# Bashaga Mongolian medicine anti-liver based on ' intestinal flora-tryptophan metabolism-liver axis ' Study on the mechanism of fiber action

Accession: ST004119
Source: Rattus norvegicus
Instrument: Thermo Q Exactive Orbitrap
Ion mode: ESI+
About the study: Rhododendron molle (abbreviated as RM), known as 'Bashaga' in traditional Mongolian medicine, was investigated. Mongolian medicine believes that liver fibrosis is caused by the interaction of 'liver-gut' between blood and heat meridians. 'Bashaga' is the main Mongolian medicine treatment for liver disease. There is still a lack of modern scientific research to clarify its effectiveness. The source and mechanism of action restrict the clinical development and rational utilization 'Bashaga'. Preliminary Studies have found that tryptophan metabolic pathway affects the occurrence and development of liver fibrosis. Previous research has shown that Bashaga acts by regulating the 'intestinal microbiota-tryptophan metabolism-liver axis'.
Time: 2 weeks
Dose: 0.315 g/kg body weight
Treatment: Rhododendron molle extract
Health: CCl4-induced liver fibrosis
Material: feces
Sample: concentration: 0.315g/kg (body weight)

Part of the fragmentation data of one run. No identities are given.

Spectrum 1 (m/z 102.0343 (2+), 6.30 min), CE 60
-----
56.050; 5.7
56.966; 100.0
58.066; 79.2
58.505; 7.1
60.045; 17.3
61.040; 17.6
61.049; 5.1
67.511; 26.2
74.061; 5.9
74.097; 13.6
76.516; 22.6
79.019; 26.5
88.024; 20.2
-----

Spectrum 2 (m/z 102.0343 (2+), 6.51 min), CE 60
-----
56.050; 4.4
56.966; 100.0
58.066; 76.1
58.505; 5.4
60.045; 16.9
61.040; 14.9
61.049; 3.2
67.511; 29.5
72.081; 3.9
74.061; 4.8
74.097; 11.9
76.516; 22.0
79.019; 16.5
88.024; 21.0
90.526; 3.2
99.532; 3.2
-----

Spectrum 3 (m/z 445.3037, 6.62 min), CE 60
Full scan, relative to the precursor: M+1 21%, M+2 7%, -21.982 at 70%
-----
55.055; 1.3
57.071; 1.0
67.055; 1.5
69.071; 1.1
79.055; 3.6
81.071; 2.3
91.055; 2.3
93.070; 2.1
95.086; 1.4
105.070; 2.2
107.086; 1.0
119.086; 2.0
149.096; 1.4
445.304; 100.0
-----

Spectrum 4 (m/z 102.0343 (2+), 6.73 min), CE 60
-----
56.050; 3.3
56.966; 100.0
58.066; 91.3
58.505; 4.4
60.045; 18.5
61.040; 15.4
61.049; 5.6
67.511; 22.9
74.061; 5.3
74.097; 13.7
76.516; 22.7
79.019; 17.5
84.082; 3.8
88.024; 17.0
-----

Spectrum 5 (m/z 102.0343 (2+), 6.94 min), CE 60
-----
56.050; 5.8
56.966; 100.0
58.066; 99.2
58.505; 4.5
60.045; 18.4
61.040; 16.8
61.049; 5.3
67.511; 25.4
74.061; 6.2
74.097; 11.6
76.516; 23.8
79.019; 19.2
88.024; 20.0
-----

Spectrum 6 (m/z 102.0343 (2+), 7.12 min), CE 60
-----
56.050; 4.3
56.966; 88.3
58.066; 100.0
58.505; 3.8
60.045; 22.5
61.040; 16.8
61.049; 6.9
67.511; 22.8
74.061; 6.4
74.097; 15.9
76.516; 20.5
79.018; 18.5
84.081; 4.3
88.024; 15.3
90.527; 3.9
92.307; 3.4
-----

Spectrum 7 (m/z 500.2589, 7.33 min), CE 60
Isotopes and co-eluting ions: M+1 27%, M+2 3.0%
-----
107.967; 100.0
415.280; 19.2
437.266; 6.8
-----

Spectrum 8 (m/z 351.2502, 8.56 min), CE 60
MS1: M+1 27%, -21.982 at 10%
-----
67.055; 13.6
81.070; 15.6
84.083; 10.2
91.055; 12.1
351.249; 100.0
-----

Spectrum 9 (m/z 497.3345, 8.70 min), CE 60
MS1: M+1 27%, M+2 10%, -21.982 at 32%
-----
73.029; 1.3
76.037; 1.1
80.115; 1.0
83.032; 1.0
83.086; 1.0
87.044; 1.1
93.071; 1.3
105.070; 1.2
132.080; 1.0
195.078; 1.0
210.792; 1.0
314.335; 1.2
407.027; 1.2
497.333; 100.0
-----

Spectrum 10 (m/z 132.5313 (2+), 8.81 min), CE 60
-----
59.931; 7.9
88.005; 14.5
88.507; 7.5
89.003; 100.0
89.503; 7.3
90.001; 7.1
97.010; 12.2
97.512; 6.1
98.008; 96.4
98.509; 6.2
99.006; 7.6
100.510; 34.2
107.013; 6.7
109.516; 9.0
115.964; 13.8
117.960; 68.6
118.968; 25.1
135.970; 24.6
-----

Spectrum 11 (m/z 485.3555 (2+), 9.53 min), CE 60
-----
71.086; 26.0
73.029; 31.4
73.065; 6.5
85.102; 14.6
87.045; 29.9
89.060; 100.0
92.305; 4.4
124.081; 4.1
133.086; 41.4
177.112; 14.8
219.113; 6.3
323.157; 4.7
409.315; 4.0
447.345; 3.8
485.363; 6.5
521.029; 4.7
718.509; 4.7
840.500; 4.3
-----

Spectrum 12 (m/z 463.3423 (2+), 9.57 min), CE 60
-----
71.086; 21.4
73.029; 35.2
80.055; 3.5
85.102; 11.4
87.045; 14.7
89.060; 100.0
92.305; 11.5
95.086; 3.4
102.068; 5.5
123.044; 4.1
131.070; 3.4
133.086; 40.1
177.112; 11.6
393.966; 3.5
-----

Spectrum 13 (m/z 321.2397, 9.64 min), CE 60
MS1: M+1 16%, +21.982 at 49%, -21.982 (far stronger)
-----
55.055; 10.4
67.055; 10.0
69.070; 7.4
81.071; 10.3
91.055; 6.5
95.086; 8.5
118.839; 5.5
186.939; 5.6
198.119; 5.2
295.743; 5.9
321.239; 100.0
-----

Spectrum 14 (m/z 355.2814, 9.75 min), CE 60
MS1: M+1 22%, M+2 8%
-----
66.090; 1.2
67.055; 1.9
79.055; 2.6
119.086; 1.9
170.174; 1.5
355.281; 100.0
-----

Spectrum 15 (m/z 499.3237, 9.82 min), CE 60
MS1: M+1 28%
-----
61.886; 1.3
64.039; 1.5
307.083; 1.4
499.323; 100.0
-----

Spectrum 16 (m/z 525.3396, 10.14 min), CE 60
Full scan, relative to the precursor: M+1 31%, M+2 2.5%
-----
55.055; 3.0
57.071; 4.6
71.086; 3.2
73.029; 6.5
101.038; 2.8
117.048; 2.8
167.854; 3.3
264.906; 3.2
525.340; 100.0
-----

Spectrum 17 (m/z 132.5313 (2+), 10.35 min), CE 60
-----
59.931; 8.2
88.005; 15.9
88.507; 6.5
89.003; 100.0
89.504; 7.0
90.001; 7.2
97.010; 11.9
97.512; 7.3
98.008; 99.0
98.509; 6.3
99.006; 7.2
100.510; 31.9
107.013; 9.0
109.516; 9.6
115.964; 14.9
117.960; 76.0
118.968; 25.3
135.970; 22.1
-----

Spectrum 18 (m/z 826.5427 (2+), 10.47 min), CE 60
-----
133.086; 26.7
177.112; 3.4
309.278; 100.0
310.281; 11.6
420.180; 3.4
1446.652; 4.1
-----

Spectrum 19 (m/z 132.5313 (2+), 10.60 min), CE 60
-----
59.931; 8.6
88.005; 13.2
89.003; 93.5
89.503; 7.1
90.001; 5.9
97.010; 17.6
97.512; 9.3
98.008; 100.0
98.509; 7.0
99.006; 7.7
100.510; 32.5
107.013; 10.1
109.516; 11.5
115.964; 14.4
117.960; 75.0
118.968; 22.7
135.970; 22.5
140.975; 5.9
-----

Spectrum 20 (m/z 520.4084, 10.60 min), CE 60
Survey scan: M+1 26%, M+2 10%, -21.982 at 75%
-----
55.055; 1.3
67.055; 1.3
87.045; 1.6
91.899; 1.3
197.060; 1.4
520.408; 100.0
-----

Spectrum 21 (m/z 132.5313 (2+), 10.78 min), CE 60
-----
59.931; 8.5
88.005; 15.2
88.506; 7.7
89.003; 100.0
89.504; 7.5
90.001; 6.6
97.010; 13.5
97.512; 9.1
98.008; 88.0
98.509; 7.0
99.006; 6.1
100.510; 36.4
107.013; 6.8
109.516; 11.4
115.964; 14.1
117.960; 73.9
118.968; 24.1
135.970; 21.0
-----

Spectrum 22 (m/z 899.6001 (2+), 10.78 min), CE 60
-----
463.353; 5.7
507.380; 3.1
607.396; 100.0
608.399; 33.0
648.422; 7.8
-----

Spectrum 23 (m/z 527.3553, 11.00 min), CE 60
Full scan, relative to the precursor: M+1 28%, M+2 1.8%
-----
51.977; 2.2
55.055; 2.7
59.050; 4.8
73.029; 3.6
87.033; 2.3
87.044; 3.6
311.017; 3.1
365.296; 3.5
520.994; 3.1
527.356; 100.0
-----

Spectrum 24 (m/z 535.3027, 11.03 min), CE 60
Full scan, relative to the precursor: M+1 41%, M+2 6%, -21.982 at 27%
-----
68.068; 5.6
69.990; 5.4
101.000; 6.1
535.301; 100.0
-----

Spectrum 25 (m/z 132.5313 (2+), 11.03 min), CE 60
-----
59.931; 8.9
88.005; 15.0
88.507; 6.2
89.003; 100.0
90.001; 6.7
97.010; 13.1
97.512; 7.7
98.008; 91.6
98.509; 6.8
99.006; 6.0
100.510; 37.1
107.013; 7.5
109.516; 10.3
115.964; 14.3
117.960; 74.0
118.968; 22.8
135.970; 22.0
140.975; 5.7
-----

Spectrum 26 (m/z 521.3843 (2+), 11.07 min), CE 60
-----
73.029; 33.4
73.065; 5.3
85.102; 10.9
87.044; 14.9
89.060; 100.0
102.068; 5.3
117.091; 3.1
133.086; 44.6
177.112; 11.4
179.937; 3.1
632.787; 3.0
793.198; 3.2
-----

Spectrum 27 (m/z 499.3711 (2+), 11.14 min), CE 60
-----
71.086; 22.6
73.029; 29.1
80.055; 6.5
82.676; 3.9
85.102; 7.0
87.045; 19.4
89.060; 100.0
92.306; 16.7
98.124; 4.2
117.091; 4.4
133.086; 45.3
139.976; 4.2
177.112; 18.6
211.827; 3.9
301.977; 4.2
744.441; 4.5
816.057; 4.9
976.072; 5.5
-----

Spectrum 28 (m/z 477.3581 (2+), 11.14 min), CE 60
-----
69.071; 3.3
71.086; 19.7
73.029; 28.9
73.065; 8.0
80.055; 9.9
85.102; 8.3
87.045; 13.5
89.060; 100.0
92.301; 4.6
92.307; 3.5
102.068; 7.2
124.081; 3.0
133.086; 38.5
177.112; 12.9
-----

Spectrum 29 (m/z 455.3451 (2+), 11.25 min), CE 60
-----
69.070; 5.2
69.916; 4.7
71.086; 34.7
73.029; 37.1
73.066; 5.8
81.071; 6.6
85.102; 6.4
87.045; 8.9
89.060; 100.0
91.055; 5.7
93.070; 5.4
95.086; 4.9
97.102; 4.1
102.068; 6.7
119.085; 4.5
133.086; 50.7
149.095; 5.3
177.112; 15.2
-----

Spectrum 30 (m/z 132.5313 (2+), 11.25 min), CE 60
-----
59.931; 7.9
88.005; 15.0
88.507; 6.3
89.003; 100.0
89.503; 8.3
90.001; 8.6
97.010; 10.4
97.512; 8.7
98.008; 94.9
98.509; 6.5
99.006; 7.5
100.510; 36.4
107.013; 7.6
109.516; 14.7
115.964; 12.4
117.960; 74.0
118.968; 25.4
135.970; 21.6
-----

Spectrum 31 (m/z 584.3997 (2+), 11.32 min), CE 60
-----
81.071; 11.6
83.050; 7.4
87.045; 19.7
89.060; 33.2
91.055; 13.6
92.305; 11.2
93.070; 4.8
95.086; 8.9
99.044; 10.4
105.070; 10.7
119.086; 10.6
129.070; 3.8
131.086; 7.9
133.086; 17.5
145.101; 3.9
283.232; 3.8
283.263; 100.0
284.267; 13.5
-----

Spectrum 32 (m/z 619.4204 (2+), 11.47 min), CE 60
-----
87.045; 19.6
89.060; 33.6
91.055; 5.7
92.305; 8.4
93.070; 9.1
95.086; 12.2
97.102; 4.9
99.044; 16.2
109.102; 5.3
111.044; 6.0
121.102; 5.2
133.086; 18.4
177.112; 5.1
309.278; 100.0
310.281; 13.1
-----

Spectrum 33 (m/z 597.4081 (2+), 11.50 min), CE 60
-----
83.050; 5.7
83.086; 9.8
87.045; 19.3
89.060; 35.0
91.055; 4.6
92.305; 6.8
93.071; 8.2
95.086; 9.1
97.101; 5.3
99.045; 19.0
109.101; 5.3
111.044; 7.1
133.086; 16.9
155.070; 4.2
309.279; 100.0
310.281; 15.6
-----

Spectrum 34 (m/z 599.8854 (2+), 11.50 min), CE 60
-----
83.086; 12.3
87.045; 39.6
89.060; 45.1
91.055; 10.7
92.306; 10.7
93.070; 16.8
95.086; 15.7
97.102; 10.0
99.045; 26.0
107.086; 8.7
133.086; 11.9
309.279; 100.0
310.282; 17.4
873.463; 90.3
874.469; 34.3
917.471; 15.7
961.602; 13.1
1005.630; 11.7
-----

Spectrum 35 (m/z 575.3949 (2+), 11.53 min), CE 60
-----
81.071; 24.4
83.050; 7.0
83.086; 12.4
87.045; 20.6
89.060; 36.9
91.055; 7.7
92.307; 6.9
93.070; 11.4
95.086; 15.3
99.044; 18.1
107.086; 3.5
109.101; 7.7
111.044; 6.7
133.086; 15.7
155.071; 5.1
177.113; 6.0
309.279; 100.0
310.282; 16.3
-----

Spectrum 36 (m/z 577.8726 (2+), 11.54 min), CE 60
-----
81.070; 19.9
83.086; 12.0
87.045; 9.4
89.060; 20.9
92.307; 5.4
93.071; 8.6
95.086; 17.8
99.045; 19.5
133.086; 4.9
309.278; 100.0
310.281; 11.4
697.363; 4.3
829.437; 91.7
830.438; 28.7
873.452; 20.2
917.572; 11.7
961.599; 13.8
962.603; 4.9
-----

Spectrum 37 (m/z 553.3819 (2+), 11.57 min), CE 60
-----
79.055; 11.3
81.071; 15.7
83.049; 8.7
83.086; 11.7
87.045; 22.2
89.060; 45.2
93.070; 10.9
95.050; 4.8
95.086; 11.1
97.102; 6.7
99.044; 20.5
109.101; 4.8
111.044; 7.5
133.086; 22.2
177.112; 6.3
225.043; 5.2
309.278; 100.0
310.282; 15.2
-----

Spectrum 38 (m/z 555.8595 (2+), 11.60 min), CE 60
-----
79.055; 14.9
81.070; 26.0
83.086; 16.5
87.045; 13.4
89.060; 29.7
91.058; 12.5
93.070; 12.0
95.086; 24.4
99.044; 19.5
133.086; 9.3
225.043; 13.5
309.279; 100.0
310.281; 13.8
653.330; 9.0
785.411; 98.0
786.414; 26.2
829.426; 25.6
917.583; 11.1
-----

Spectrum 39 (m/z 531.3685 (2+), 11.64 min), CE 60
-----
79.055; 11.2
81.071; 24.0
83.050; 9.1
83.086; 16.9
87.045; 24.3
89.060; 49.0
91.055; 4.7
92.304; 10.8
93.071; 13.7
95.086; 20.8
97.102; 3.4
99.045; 26.8
109.102; 4.2
111.044; 10.3
125.060; 4.5
133.086; 23.4
309.279; 100.0
310.282; 13.8
-----

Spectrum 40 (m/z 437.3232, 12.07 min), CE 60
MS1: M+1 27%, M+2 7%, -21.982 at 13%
-----
70.066; 1.0
74.910; 1.0
79.055; 1.2
112.110; 1.1
207.802; 1.0
239.301; 1.1
437.323; 100.0
-----

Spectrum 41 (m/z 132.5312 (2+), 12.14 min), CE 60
-----
59.931; 8.7
88.005; 15.9
88.507; 6.6
89.002; 100.0
89.503; 6.0
97.010; 13.8
98.008; 94.5
98.509; 6.4
99.006; 6.0
100.510; 43.0
107.013; 7.7
109.516; 13.0
112.018; 6.3
115.964; 13.8
117.960; 73.0
118.968; 24.4
135.970; 20.5
140.976; 5.9
-----

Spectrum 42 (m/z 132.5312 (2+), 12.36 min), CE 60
-----
59.931; 7.8
88.005; 13.0
88.507; 6.4
89.003; 100.0
89.503; 6.4
90.001; 6.1
97.010; 12.0
97.512; 7.1
98.008; 85.2
98.509; 6.8
99.006; 7.7
100.510; 39.0
107.013; 8.3
109.516; 8.4
115.964; 13.0
117.960; 71.4
118.968; 23.7
135.970; 22.9
-----

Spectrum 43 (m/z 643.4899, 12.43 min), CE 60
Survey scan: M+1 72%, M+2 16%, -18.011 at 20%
-----
317.307; 4.5
521.017; 5.3
560.050; 4.5
643.489; 100.0
-----

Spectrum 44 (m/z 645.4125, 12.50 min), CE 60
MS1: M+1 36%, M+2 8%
-----
57.071; 35.6
59.050; 24.2
71.086; 42.4
87.045; 26.5
89.060; 38.1
324.375; 19.1
327.230; 38.0
518.815; 24.6
645.413; 100.0
-----

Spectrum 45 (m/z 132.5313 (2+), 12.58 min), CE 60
-----
59.931; 9.4
88.005; 14.1
88.507; 7.6
89.003; 100.0
89.504; 6.0
90.001; 6.7
97.010; 14.3
97.512; 7.8
98.008; 97.0
98.509; 7.8
99.006; 6.1
100.510; 38.5
107.013; 9.5
109.516; 11.0
115.964; 15.5
117.960; 74.3
118.968; 25.5
135.970; 22.4
-----

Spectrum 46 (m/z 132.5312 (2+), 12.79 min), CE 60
-----
59.931; 9.0
88.005; 13.7
88.506; 6.2
89.003; 100.0
89.504; 6.1
90.001; 5.2
97.010; 11.5
97.512; 7.4
98.008; 88.5
98.509; 7.1
99.006; 6.5
100.510; 35.4
107.013; 9.0
109.516; 8.8
115.964; 15.4
117.960; 73.5
118.968; 23.6
135.970; 23.0
-----

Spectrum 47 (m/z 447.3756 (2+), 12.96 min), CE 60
-----
67.055; 14.0
69.071; 9.4
81.071; 9.1
92.303; 14.0
93.070; 8.9
107.967; 53.8
109.101; 10.2
119.086; 10.6
120.089; 4.3
121.065; 35.0
136.088; 16.3
137.097; 24.7
138.100; 8.5
164.083; 24.5
165.091; 100.0
166.094; 56.4
429.309; 4.3
429.368; 96.5
-----
